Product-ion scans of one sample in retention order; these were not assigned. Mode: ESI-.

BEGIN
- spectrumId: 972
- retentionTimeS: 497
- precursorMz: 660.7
ProductMz  rel. int.
=====================
126.9      100
623.0      45
659.0      88
661.0      91
END

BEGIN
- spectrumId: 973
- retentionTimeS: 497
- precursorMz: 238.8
ProductMz  rel. int.
=====================
221.1      100
END

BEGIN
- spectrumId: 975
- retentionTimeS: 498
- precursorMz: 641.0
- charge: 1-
ProductMz  rel. int.
=====================
114.9      4
531.1      4
533.1      4
567.1      10
569.1      13
570.1      3
571.0      3
603.0      15
604.0      5
605.0      29
606.0      6
607.0      12
639.0      24
641.0      100
END

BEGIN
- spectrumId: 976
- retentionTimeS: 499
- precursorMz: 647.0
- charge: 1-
ProductMz  rel. int.
=====================
116.9      11
126.9      6
535.1      3
571.0      12
572.1      5
573.0      8
607.0      18
608.0      13
609.0      38
610.0      9
611.0      10
612.0      3
645.0      100
647.0      56
END

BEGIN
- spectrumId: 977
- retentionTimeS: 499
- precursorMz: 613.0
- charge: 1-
ProductMz  rel. int.
=====================
114.9      13
116.9      10
503.1      10
505.1      10
539.1      10
541.1      18
543.1      7
575.0      23
576.0      8
577.0      54
578.0      9
579.0      20
611.0      23
613.0      100
END

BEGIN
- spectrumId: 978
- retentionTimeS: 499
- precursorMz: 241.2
ProductMz  rel. int.
=====================
227.0      38
241.2      100
END

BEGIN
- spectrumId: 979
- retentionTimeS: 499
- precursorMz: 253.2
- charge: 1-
ProductMz  rel. int.
=====================
133.6      3
253.2      100
END

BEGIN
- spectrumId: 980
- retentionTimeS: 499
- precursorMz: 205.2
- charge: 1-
ProductMz  rel. int.
=====================
189.1      2
205.2      100
END

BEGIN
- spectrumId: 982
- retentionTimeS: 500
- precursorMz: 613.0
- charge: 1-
ProductMz  rel. int.
=====================
113.0      6
114.9      6
503.1      11
505.1      7
539.1      21
541.1      25
542.1      8
575.0      20
576.0      12
577.0      55
578.0      13
579.0      17
611.0      25
613.0      100
END

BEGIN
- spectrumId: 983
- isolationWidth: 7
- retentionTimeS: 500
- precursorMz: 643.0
ProductMz  rel. int.
=====================
569.1      2
605.0      3
607.0      2
640.0      10
641.0      100
642.0      23
643.0      85
644.0      15
645.0      36
646.0      7
END

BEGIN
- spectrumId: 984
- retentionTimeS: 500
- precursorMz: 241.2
ProductMz  rel. int.
=====================
241.2      100
END

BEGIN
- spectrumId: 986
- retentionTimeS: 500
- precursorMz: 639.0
ProductMz  rel. int.
=====================
111.0      3
114.9      11
126.9      9
495.1      4
523.4      3
531.1      7
532.1      3
567.1      23
568.1      5
569.1      12
603.0      47
604.0      9
605.0      39
639.0      100
END

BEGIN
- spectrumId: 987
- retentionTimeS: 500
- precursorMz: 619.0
ProductMz  rel. int.
=====================
116.9      22
116.9      16
126.9      43
253.2      35
543.1      39
544.1      20
545.0      15
579.0      37
580.0      16
581.0      22
583.0      16
617.0      17
617.0      78
619.0      100
END

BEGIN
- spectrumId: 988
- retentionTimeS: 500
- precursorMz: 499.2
ProductMz  rel. int.
=====================
126.9      100
END

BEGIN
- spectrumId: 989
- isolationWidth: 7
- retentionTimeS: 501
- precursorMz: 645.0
ProductMz  rel. int.
=====================
126.9      4
609.0      2
642.0      15
643.0      100
644.0      23
645.0      41
646.0      13
647.0      9
648.0      3
END

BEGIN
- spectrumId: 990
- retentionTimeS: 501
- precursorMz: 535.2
ProductMz  rel. int.
=====================
126.9      100
227.2      3
473.4      4
474.4      4
475.4      3
476.4      3
END

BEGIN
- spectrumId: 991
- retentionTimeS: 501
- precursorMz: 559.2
ProductMz  rel. int.
=====================
126.9      100
253.2      3
END

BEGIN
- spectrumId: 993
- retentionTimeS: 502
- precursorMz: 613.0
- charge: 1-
ProductMz  rel. int.
=====================
113.0      8
114.9      8
116.9      7
503.1      11
505.1      12
539.1      15
541.1      24
575.0      21
576.0      7
577.0      35
578.0      15
579.0      18
611.0      13
613.0      100
END

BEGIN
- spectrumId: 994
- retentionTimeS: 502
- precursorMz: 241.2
ProductMz  rel. int.
=====================
241.2      100
END

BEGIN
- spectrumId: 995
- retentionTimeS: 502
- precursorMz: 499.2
ProductMz  rel. int.
=====================
126.9      100
371.8      6
END

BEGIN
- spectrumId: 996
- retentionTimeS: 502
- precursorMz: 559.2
ProductMz  rel. int.
=====================
126.9      100
253.2      3
END

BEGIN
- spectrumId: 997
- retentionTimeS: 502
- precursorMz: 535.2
ProductMz  rel. int.
=====================
126.9      100
473.4      3
END

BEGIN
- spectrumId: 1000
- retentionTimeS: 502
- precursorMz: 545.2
ProductMz  rel. int.
=====================
126.9      100
172.9      4
END

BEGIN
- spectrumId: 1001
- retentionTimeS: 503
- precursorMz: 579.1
ProductMz  rel. int.
=====================
126.9      100
END

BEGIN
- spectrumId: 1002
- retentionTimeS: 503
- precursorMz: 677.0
ProductMz  rel. int.
=====================
126.9      39
639.0      35
641.0      45
675.0      92
677.0      100
END

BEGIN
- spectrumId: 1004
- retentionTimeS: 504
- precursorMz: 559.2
ProductMz  rel. int.
=====================
126.9      100
END

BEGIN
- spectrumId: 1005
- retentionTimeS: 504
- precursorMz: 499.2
ProductMz  rel. int.
=====================
126.9      100
182.8      4
END

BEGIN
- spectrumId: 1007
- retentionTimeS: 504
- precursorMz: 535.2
ProductMz  rel. int.
=====================
126.9      100
227.2      2
473.4      4
END

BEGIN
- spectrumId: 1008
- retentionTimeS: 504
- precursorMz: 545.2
ProductMz  rel. int.
=====================
126.9      100
172.9      7
END

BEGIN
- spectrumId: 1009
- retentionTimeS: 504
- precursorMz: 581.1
ProductMz  rel. int.
=====================
126.9      100
253.2      8
354.8      7
END

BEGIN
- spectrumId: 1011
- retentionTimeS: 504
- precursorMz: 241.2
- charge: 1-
ProductMz  rel. int.
=====================
241.2      100
END

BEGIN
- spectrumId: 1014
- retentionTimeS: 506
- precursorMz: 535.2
ProductMz  rel. int.
=====================
126.9      100
227.2      6
473.4      4
END

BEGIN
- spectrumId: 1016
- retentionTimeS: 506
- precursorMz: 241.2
ProductMz  rel. int.
=====================
241.2      100
END

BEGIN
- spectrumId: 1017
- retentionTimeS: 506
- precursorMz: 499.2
ProductMz  rel. int.
=====================
126.9      100
END

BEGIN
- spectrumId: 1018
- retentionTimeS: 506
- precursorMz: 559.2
ProductMz  rel. int.
=====================
126.9      100
227.2      2
END

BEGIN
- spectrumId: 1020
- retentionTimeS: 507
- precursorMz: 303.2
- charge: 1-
ProductMz  rel. int.
=====================
177.2      25
242.2      31
289.2      27
303.2      100
END

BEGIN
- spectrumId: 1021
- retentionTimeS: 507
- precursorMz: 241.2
ProductMz  rel. int.
=====================
224.2      10
241.2      100
END

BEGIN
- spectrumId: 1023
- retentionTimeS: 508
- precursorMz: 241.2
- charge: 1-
ProductMz  rel. int.
=====================
222.1      3
241.2      100
END

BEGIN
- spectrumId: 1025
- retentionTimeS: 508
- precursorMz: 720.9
ProductMz  rel. int.
=====================
126.9      47
172.8      7
414.7      9
684.9      8
686.9      6
718.9      34
720.9      100
END

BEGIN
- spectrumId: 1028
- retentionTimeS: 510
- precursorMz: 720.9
ProductMz  rel. int.
=====================
126.9      32
277.2      7
684.9      14
718.9      44
720.9      100
END

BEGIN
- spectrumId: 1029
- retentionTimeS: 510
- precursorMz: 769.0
ProductMz  rel. int.
=====================
126.9      100
286.7      24
733.0      17
767.0      24
768.9      52
769.0      100
END

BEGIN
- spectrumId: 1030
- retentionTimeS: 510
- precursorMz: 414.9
ProductMz  rel. int.
=====================
126.9      100
414.9      52
END

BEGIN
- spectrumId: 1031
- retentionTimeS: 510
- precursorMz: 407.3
ProductMz  rel. int.
=====================
389.3      91
407.3      100
END

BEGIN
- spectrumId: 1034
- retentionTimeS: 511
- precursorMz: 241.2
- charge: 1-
ProductMz  rel. int.
=====================
241.2      100
END

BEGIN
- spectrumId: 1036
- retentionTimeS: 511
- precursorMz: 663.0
ProductMz  rel. int.
=====================
126.9      8
587.0      5
589.0      10
590.0      5
591.0      17
592.0      6
593.0      6
625.0      27
626.0      5
627.0      25
628.0      11
629.0      8
661.0      65
663.0      100
END

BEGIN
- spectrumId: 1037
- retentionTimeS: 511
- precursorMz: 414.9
ProductMz  rel. int.
=====================
126.9      88
414.9      100
END

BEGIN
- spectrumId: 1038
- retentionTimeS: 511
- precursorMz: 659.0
ProductMz  rel. int.
=====================
114.9      10
126.9      22
551.1      11
587.0      18
589.0      13
623.0      58
624.0      10
625.0      11
625.0      42
659.0      100
END

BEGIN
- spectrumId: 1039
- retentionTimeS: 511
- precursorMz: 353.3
ProductMz  rel. int.
=====================
306.2      8
353.3      100
END

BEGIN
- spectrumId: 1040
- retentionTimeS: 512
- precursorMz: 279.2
ProductMz  rel. int.
=====================
279.2      100
END

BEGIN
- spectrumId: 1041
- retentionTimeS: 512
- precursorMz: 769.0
ProductMz  rel. int.
=====================
126.9      100
733.0      15
766.9      22
767.0      20
768.9      61
768.9      59
END

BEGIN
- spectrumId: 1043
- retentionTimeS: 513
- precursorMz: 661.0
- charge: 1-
ProductMz  rel. int.
=====================
116.9      2
126.9      2
551.1      3
553.1      2
587.0      4
589.0      8
591.0      3
623.0      8
624.0      2
625.0      21
626.0      4
627.0      10
659.0      16
661.0      100
END

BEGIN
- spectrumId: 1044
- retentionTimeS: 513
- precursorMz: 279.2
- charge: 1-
ProductMz  rel. int.
=====================
279.2      100
END

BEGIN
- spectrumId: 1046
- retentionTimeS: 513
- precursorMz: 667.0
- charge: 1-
ProductMz  rel. int.
=====================
126.9      6
513.1      6
517.1      5
555.1      6
591.0      8
593.0      10
627.0      9
628.0      7
629.0      30
630.0      9
631.0      9
633.0      5
665.0      100
667.0      75
END

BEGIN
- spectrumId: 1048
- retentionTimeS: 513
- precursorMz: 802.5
ProductMz  rel. int.
=====================
126.9      100
240.7      31
END

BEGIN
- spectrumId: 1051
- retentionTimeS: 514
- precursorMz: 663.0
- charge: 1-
ProductMz  rel. int.
=====================
114.9      5
126.9      3
553.1      3
589.0      4
589.0      2
590.0      2
591.0      4
625.0      23
626.0      5
627.0      23
628.0      8
629.0      7
661.0      40
663.0      100
END

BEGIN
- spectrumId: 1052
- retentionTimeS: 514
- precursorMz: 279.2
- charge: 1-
ProductMz  rel. int.
=====================
279.2      100
END

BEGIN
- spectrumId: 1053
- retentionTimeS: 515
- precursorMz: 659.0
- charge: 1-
ProductMz  rel. int.
=====================
114.9      7
126.9      7
253.2      6
551.1      15
587.0      9
588.0      4
589.0      12
623.0      38
624.0      7
625.0      3
625.0      17
659.0      100
659.0      4
END

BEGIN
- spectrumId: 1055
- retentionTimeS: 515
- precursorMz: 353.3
ProductMz  rel. int.
=====================
213.1      17
353.3      100
END

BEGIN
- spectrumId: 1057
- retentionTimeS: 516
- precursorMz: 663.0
ProductMz  rel. int.
=====================
116.9      4
126.9      6
433.4      4
553.1      8
589.0      9
591.0      12
625.0      14
626.0      15
627.0      28
628.0      4
629.0      9
661.0      63
661.4      4
663.0      100
END

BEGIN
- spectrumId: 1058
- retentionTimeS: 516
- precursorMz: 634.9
ProductMz  rel. int.
=====================
126.9      100
126.9      28
216.8      29
302.2      39
303.2      40
527.0      30
562.9      33
596.9      35
598.9      79
634.9      87
END

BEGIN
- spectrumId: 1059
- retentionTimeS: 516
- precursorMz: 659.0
ProductMz  rel. int.
=====================
126.9      20
587.0      10
589.0      10
623.0      24
625.0      30
659.0      100
659.0      7
END

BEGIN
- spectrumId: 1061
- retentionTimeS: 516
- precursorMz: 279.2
ProductMz  rel. int.
=====================
246.9      7
279.2      100
END

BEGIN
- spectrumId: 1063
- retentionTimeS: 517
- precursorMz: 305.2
ProductMz  rel. int.
=====================
219.1      100
289.1      20
289.2      97
290.2      27
305.2      67
END

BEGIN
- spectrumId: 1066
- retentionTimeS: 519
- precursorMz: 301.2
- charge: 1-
ProductMz  rel. int.
=====================
242.1      2
301.2      100
END

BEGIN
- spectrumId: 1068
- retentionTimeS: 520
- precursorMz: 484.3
ProductMz  rel. int.
=====================
312.3      100
END

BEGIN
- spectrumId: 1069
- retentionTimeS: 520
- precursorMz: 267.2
ProductMz  rel. int.
=====================
206.2      29
267.2      100
END

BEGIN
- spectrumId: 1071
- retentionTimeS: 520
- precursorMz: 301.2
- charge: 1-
ProductMz  rel. int.
=====================
182.8      3
301.2      100
END

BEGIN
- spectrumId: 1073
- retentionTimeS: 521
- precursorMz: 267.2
ProductMz  rel. int.
=====================
267.2      100
END

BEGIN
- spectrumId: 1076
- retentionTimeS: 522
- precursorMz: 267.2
ProductMz  rel. int.
=====================
267.2      100
END

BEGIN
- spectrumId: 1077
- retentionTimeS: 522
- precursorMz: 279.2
ProductMz  rel. int.
=====================
279.2      100
END

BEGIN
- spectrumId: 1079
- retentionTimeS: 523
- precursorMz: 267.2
ProductMz  rel. int.
=====================
267.2      100
END

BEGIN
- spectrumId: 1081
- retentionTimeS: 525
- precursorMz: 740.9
ProductMz  rel. int.
=====================
126.9      42
267.2      19
704.9      11
738.9      55
740.9      100
END

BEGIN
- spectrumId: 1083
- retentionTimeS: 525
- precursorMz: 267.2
ProductMz  rel. int.
=====================
173.1      10
267.2      100
END

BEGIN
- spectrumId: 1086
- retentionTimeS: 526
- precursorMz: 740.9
ProductMz  rel. int.
=====================
116.9      13
126.9      24
267.2      26
704.9      21
738.9      58
740.9      100
END

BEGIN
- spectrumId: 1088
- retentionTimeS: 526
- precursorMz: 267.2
ProductMz  rel. int.
=====================
267.2      100
END

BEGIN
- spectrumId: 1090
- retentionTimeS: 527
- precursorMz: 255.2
ProductMz  rel. int.
=====================
255.2      100
END

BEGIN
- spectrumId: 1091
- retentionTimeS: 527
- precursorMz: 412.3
ProductMz  rel. int.
=====================
226.2      100
END

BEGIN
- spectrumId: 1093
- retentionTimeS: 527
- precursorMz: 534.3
ProductMz  rel. int.
=====================
126.9      100
227.2      7
235.1      8
312.3      40
313.3      7
473.4      22
474.4      25
534.4      9
END

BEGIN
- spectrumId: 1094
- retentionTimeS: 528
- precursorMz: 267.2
ProductMz  rel. int.
=====================
267.2      100
END

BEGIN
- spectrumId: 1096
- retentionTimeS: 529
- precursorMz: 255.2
ProductMz  rel. int.
=====================
255.2      100
END

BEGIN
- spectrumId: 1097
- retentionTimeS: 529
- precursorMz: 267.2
ProductMz  rel. int.
=====================
267.2      100
END

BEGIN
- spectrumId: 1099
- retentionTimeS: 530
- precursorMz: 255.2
ProductMz  rel. int.
=====================
255.2      100
END

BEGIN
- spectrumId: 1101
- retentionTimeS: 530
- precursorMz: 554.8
ProductMz  rel. int.
=====================
126.9      100
END

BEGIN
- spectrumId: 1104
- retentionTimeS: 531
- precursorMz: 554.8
ProductMz  rel. int.
=====================
126.9      100
265.1      87
313.0      96
END

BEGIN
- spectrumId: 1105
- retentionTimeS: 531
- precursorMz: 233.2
ProductMz  rel. int.
=====================
233.2      100
END

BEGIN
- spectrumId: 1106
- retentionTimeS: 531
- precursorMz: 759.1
ProductMz  rel. int.
=====================
126.9      35
345.2      10
518.0      18
519.0      50
520.0      12
521.0      18
521.1      12
556.0      10
597.0      32
599.0      100
600.0      23
601.0      59
759.1      20
END

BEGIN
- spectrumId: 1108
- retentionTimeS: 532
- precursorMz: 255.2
ProductMz  rel. int.
=====================
255.2      100
END

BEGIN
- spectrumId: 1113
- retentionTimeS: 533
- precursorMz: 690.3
ProductMz  rel. int.
=====================
126.9      38
214.8      32
284.3      100
END

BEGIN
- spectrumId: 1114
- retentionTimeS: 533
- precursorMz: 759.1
ProductMz  rel. int.
=====================
126.9      54
517.0      21
519.0      23
521.0      19
597.0      30
599.0      100
600.0      40
601.0      62
759.1      23
END

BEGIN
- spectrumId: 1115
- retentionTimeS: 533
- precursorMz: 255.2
ProductMz  rel. int.
=====================
255.2      100
END

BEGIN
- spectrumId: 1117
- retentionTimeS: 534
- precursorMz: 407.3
ProductMz  rel. int.
=====================
153.0      11
389.3      100
390.3      43
407.3      45
END

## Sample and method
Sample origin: Asparagopsis taxiformis
MS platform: Bruker timsTOF
Study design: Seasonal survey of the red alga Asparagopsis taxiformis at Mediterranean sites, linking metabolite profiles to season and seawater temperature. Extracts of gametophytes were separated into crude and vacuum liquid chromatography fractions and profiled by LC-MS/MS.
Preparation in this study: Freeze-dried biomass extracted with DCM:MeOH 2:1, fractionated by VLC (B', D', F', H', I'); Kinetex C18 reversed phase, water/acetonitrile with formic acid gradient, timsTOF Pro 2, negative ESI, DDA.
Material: gametophyte thalli
Time: Winter
Sampling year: 2022
Project: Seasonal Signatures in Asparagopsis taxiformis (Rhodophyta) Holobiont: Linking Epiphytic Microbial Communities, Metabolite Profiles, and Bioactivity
